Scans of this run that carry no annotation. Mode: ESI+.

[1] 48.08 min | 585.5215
Large (above 20% of base peak): 473.281, 529.343. Small (below 20%): 95.085, 109.101, 237.079, 269.227, 287.236, 417.219.

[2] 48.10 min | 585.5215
Large (above 20% of base peak): 529.382. Small (below 20%): 203.141, 269.234, 281.160, 287.257, 473.323, 530.320, 536.249, 567.574, 568.625.

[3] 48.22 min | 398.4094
Large (above 20% of base peak): 170.190, 268.300, 370.404, 380.390. Small (below 20%): 212.236, 240.268, 310.347, 328.357, 352.392, 354.374.

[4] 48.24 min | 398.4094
Large (above 20% of base peak): 299.176, 380.416. Small (below 20%): 170.153, 199.077, 272.234, 298.342, 338.284, 339.387, 353.429, 363.312.

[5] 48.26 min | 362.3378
Large (above 20% of base peak): 320.111, 334.378, 343.298, 344.294, 345.194. Small (below 20%): 95.053, 193.079, 243.225, 302.327, 327.262.

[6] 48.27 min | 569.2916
Large (above 20% of base peak): 457.169. Small (below 20%): 401.106, 513.231.

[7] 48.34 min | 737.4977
Large (above 20% of base peak): 311.360, 596.640, 661.585, 719.593. Small (below 20%): 312.291, 595.516, 639.607, 678.598, 679.695, 720.593.

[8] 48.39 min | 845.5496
Large (above 20% of base peak): 505.361, 585.551. Small (below 20%): 269.182, 461.342, 487.434, 559.385, 660.733, 785.746, 787.559, 827.723.

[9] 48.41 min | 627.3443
Large (above 20% of base peak): 315.012, 339.338, 341.412, 342.364, 567.317, 569.380, 585.022, 608.578, 609.570, 610.491.

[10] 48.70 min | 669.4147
Large (above 20% of base peak): 611.479, 651.559. Small (below 20%): 295.220, 475.367, 557.633, 593.576, 613.555, 634.661, 640.045, 652.615.

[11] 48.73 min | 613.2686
Large (above 20% of base peak): 444.179, 445.182, 500.242, 501.246. Small (below 20%): 97.101, 388.118, 389.121, 443.177, 499.237, 557.293.

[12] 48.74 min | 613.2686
Large (above 20% of base peak): 556.346, 557.299. Small (below 20%): 499.336, 500.286, 501.289, 555.510, 596.296.

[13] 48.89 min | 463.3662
Large (above 20% of base peak): 85.045, 141.029, 142.039, 155.050, 290.111, 291.193, 304.153, 305.147, 351.255, 445.437.

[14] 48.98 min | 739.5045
Large (above 20% of base peak): 265.207, 285.349, 303.285, 401.281, 419.324, 475.412, 603.602, 679.496, 710.699, 721.745.

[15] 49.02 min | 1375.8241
Large (above 20% of base peak): 779.191, 865.018, 882.875, 976.785, 998.071, 1109.871, 1325.008, 1337.899, 1357.992, 1363.558.

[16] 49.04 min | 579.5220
Large (above 20% of base peak): 239.149, 240.179, 248.183, 265.217, 266.199, 322.249, 323.310, 561.576. Small (below 20%): 247.235, 504.558.

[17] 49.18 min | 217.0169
Large (above 20% of base peak): 155.077, 157.034, 173.021, 199.018. Small (below 20%): 111.021, 129.082, 158.018, 175.136, 175.983, 189.010.

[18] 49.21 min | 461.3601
Large (above 20% of base peak): 85.069, 99.073, 141.057, 155.078, 289.116, 303.097, 307.189, 321.247. Small (below 20%): 113.020, 148.968.

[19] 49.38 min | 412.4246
Large (above 20% of base peak): 301.187, 394.441, 395.407. Small (below 20%): 216.989, 218.027, 300.325, 352.407, 367.415, 370.458, 384.472.

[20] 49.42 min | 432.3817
Large (above 20% of base peak): 148.967, 414.393, 415.339. Small (below 20%): 120.986, 150.016, 320.879, 322.092, 322.943, 376.419.

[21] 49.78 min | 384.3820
Large (above 20% of base peak): 354.386, 384.377. Small (below 20%): 212.206, 226.204, 240.139, 254.204, 268.253, 282.281, 366.354, 367.339.

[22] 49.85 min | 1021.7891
Large (above 20% of base peak): 401.032, 411.483, 683.471, 935.444, 936.588, 945.922, 947.721, 961.347, 961.994, 1004.760.

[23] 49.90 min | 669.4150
Large (above 20% of base peak): 499.239, 555.302, 611.365. Small (below 20%): 161.949, 247.904, 251.262, 313.033, 332.298, 472.330, 526.125.

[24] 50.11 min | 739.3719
Large (above 20% of base peak): 598.529, 722.291. Small (below 20%): 183.978, 365.316, 597.570, 612.405, 641.477, 681.486, 720.573.

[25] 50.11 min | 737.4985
Large (above 20% of base peak): 184.073, 311.258, 597.486, 639.439. Small (below 20%): 185.077, 203.179, 237.221, 640.442, 661.437, 662.441.

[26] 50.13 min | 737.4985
Large (above 20% of base peak): 183.977, 639.488, 679.473. Small (below 20%): 185.009, 661.543, 680.458, 718.744, 719.620, 720.628.

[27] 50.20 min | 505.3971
Large (above 20% of base peak): 487.502, 488.508. Small (below 20%): 433.280, 447.514, 449.361, 459.513, 469.544, 473.552, 486.515, 497.030.

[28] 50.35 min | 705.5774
Large (above 20% of base peak): 184.073, 185.077. Small (below 20%): 125.000, 186.078.

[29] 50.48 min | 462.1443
Large (above 20% of base peak): 341.016, 342.018, 360.028, 430.088. Small (below 20%): 147.066, 149.045, 150.043, 223.065, 226.042, 359.028.

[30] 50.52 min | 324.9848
Large (above 20% of base peak): 265.127, 306.284, 307.282. Small (below 20%): 109.122, 251.235, 264.283, 267.235, 279.308, 293.299, 308.249.

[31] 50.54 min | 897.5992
Large (above 20% of base peak): 703.692, 712.768, 839.771, 879.835. Small (below 20%): 615.479, 637.697, 659.896, 821.990, 861.901, 880.696.

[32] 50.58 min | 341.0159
Large (above 20% of base peak): 325.013. Small (below 20%): 81.020, 95.126, 97.064, 109.091, 111.098, 123.090, 267.302, 285.284, 323.295.

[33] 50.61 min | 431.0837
Large (above 20% of base peak): 342.025, 343.004. Small (below 20%): 341.021, 358.989, 360.042, 360.971, 413.345.

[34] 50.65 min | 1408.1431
Large (above 20% of base peak): 703.616, 704.622, 705.598, 886.702, 887.681, 888.669. Small (below 20%): 685.665, 686.696, 718.648, 886.028.

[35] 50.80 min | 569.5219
Large (above 20% of base peak): 105.043, 124.164, 270.959, 296.331, 321.701, 443.264, 457.164, 464.165, 513.350, 539.391.

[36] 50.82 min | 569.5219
Large (above 20% of base peak): 511.546, 513.427, 550.635, 551.578, 552.614. Small (below 20%): 429.004, 493.253, 497.555, 509.401, 533.657.

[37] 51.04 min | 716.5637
Large (above 20% of base peak): 183.953, 698.600. Small (below 20%): 185.032, 397.340, 536.594, 575.528, 656.712, 658.645, 697.720, 699.538.

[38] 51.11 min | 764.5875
Large (above 20% of base peak): 184.073. Small (below 20%): 185.076, 337.273, 579.526, 623.503, 666.460.

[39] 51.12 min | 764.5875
Large (above 20% of base peak): 579.593, 623.572, 706.634. Small (below 20%): 183.992, 337.287, 577.618, 578.633, 666.463, 705.617, 746.688.

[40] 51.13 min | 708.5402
Large (above 20% of base peak): 184.073, 185.077, 186.078. Small (below 20%): 125.000, 187.080.

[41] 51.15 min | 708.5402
Large (above 20% of base peak): 184.029, 185.024, 186.013. Small (below 20%): 187.002, 350.266, 691.640.

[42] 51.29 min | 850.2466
Large (above 20% of base peak): 355.112, 651.660, 815.128. Small (below 20%): 281.068, 341.138, 371.202, 429.177, 445.203, 503.135, 763.593.

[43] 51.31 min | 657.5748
Large (above 20% of base peak): 599.604, 639.676. Small (below 20%): 469.423, 515.604, 581.635, 597.648, 600.647, 605.647, 621.803, 640.760.

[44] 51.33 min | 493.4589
Large (above 20% of base peak): 403.441, 421.428, 439.435. Small (below 20%): 111.058, 125.037, 295.210, 325.326, 385.426, 419.509, 475.490.

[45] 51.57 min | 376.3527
Large (above 20% of base peak): 358.390, 359.388. Small (below 20%): 138.063, 165.150, 257.262, 298.239, 316.388, 318.366, 340.807, 348.397.

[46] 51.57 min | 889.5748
Large (above 20% of base peak): 146.982, 184.073, 234.019, 271.242, 289.253, 317.065, 341.307, 345.278, 629.544, 726.585.

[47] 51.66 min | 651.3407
Large (above 20% of base peak): 295.284, 322.022, 634.243. Small (below 20%): 277.258, 371.070, 591.622, 595.409, 632.850.

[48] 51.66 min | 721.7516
Large (above 20% of base peak): 184.073. Small (below 20%): 185.077, 186.078, 245.153, 368.389.

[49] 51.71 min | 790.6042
Large (above 20% of base peak): 605.587, 732.575. Small (below 20%): 183.961, 603.588, 604.663, 649.580, 692.603, 772.642.

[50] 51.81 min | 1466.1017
Large (above 20% of base peak): 732.745, 733.707, 734.663. Small (below 20%): 746.677, 747.697, 748.696, 915.699, 916.729, 917.731, 1407.162.

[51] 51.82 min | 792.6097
Large (above 20% of base peak): 184.073, 609.484. Small (below 20%): 146.982, 185.077, 186.078, 587.501, 647.428, 651.532, 733.476.

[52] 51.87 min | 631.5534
Large (above 20% of base peak): 289.234, 290.236, 342.289, 345.228, 346.268, 347.242, 613.596. Small (below 20%): 163.056, 267.222, 341.367.

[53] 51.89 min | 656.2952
Large (above 20% of base peak): 342.401, 343.396, 600.476, 620.638, 637.765, 638.638, 639.604. Small (below 20%): 598.567, 619.728, 621.536.

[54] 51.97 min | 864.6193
Large (above 20% of base peak): 522.523. Small (below 20%): 146.981, 184.073, 256.262, 266.282, 284.294, 302.304, 540.537, 653.541, 679.554.

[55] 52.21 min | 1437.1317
Large (above 20% of base peak): 705.715, 732.674, 915.701. Small (below 20%): 719.773, 733.669, 746.687, 888.718.

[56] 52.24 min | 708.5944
Large (above 20% of base peak): 184.073, 185.077, 186.078. Small (below 20%): 125.000, 187.081, 584.439.

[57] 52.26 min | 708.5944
Large (above 20% of base peak): 184.024, 185.027, 186.020. Small (below 20%): 186.981, 689.704, 690.734.

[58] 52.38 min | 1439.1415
Large (above 20% of base peak): 184.073. Small (below 20%): 98.984, 125.000, 185.077.

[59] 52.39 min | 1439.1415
Large (above 20% of base peak): 705.624, 706.647, 707.629, 732.616, 733.618, 734.601, 915.680, 916.683, 917.672. Small (below 20%): 747.616.

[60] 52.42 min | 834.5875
Large (above 20% of base peak): 183.984, 184.974, 649.600. Small (below 20%): 186.078, 207.925, 627.615, 736.677, 747.559, 775.670, 816.808.

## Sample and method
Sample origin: Homo sapiens
Mass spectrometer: LTQ Orbitrap Velos
Sample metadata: time: 18 hours; method: lipidomics, positive mode; treatment: icMERS-CoV infection; material: Calu-3 2B4 cells
Dataset: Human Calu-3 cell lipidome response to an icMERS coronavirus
